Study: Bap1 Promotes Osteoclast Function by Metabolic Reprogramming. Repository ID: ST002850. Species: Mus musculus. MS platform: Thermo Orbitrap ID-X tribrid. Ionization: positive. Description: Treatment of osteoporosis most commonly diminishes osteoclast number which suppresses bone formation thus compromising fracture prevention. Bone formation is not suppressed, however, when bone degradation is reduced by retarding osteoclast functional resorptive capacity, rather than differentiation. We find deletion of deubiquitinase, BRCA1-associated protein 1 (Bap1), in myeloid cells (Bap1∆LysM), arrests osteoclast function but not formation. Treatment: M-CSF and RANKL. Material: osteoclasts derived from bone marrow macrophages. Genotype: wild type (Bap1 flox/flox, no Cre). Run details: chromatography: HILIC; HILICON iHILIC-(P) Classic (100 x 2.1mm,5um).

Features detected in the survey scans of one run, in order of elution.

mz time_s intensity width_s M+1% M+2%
258.920 502 4.0e3 9 - -
105.110 504 9.5e4 6 - -
306.075 504 5.1e4 9 - -
712.076 504 1.6e4 9 - -
444.032 504 1.5e4 8 - -
711.934 504 1.3e4 13 - -
830.586 504 8.5e3 9 - -
353.939 504 6.6e3 13 - -
102.128 506 1.1e5 36 - -
712.220 506 2.4e4 9 - -
712.507 506 2.0e4 9 - -
226.155 506 9.4e3 13 - -
113.107 506 7.3e3 22 - -
354.940 506 5.9e3 15 - -
98.071 508 1.6e5 8 - -
438.246 508 4.1e4 11 - -
623.444 508 1.5e4 11 - -
203.183 508 6.0e3 15 - -
367.693 510 1.0e4 8 - -
124.087 512 6.6e4 45 - -
239.967 512 2.0e4 95 - -
760.736 512 9.5e3 9 - -
173.478 513 5.4e4 13 - -
103.790 513 9.0e3 13 - -
104.425 513 8.0e3 17 - -
550.869 513 7.4e3 34 - -
99.044 513 7.0e3 17 - -
100.039 513 6.9e3 92 - -
393.908 513 6.8e3 11 - -
105.104 515 9.1e4 15 - -
148.114 515 1.2e4 11 - -
728.809 515 8.5e3 34 - -
173.479 517 4.7e4 22 - -
528.899 517 3.4e4 55 - -
88.076 517 1.7e4 15 - -
123.067 517 1.5e4 120 - -
171.149 517 1.4e4 13 - -
108.068 517 7.6e3 34 - -
237.911 517 5.8e3 81 - -
205.155 519 1.0e4 11 - -
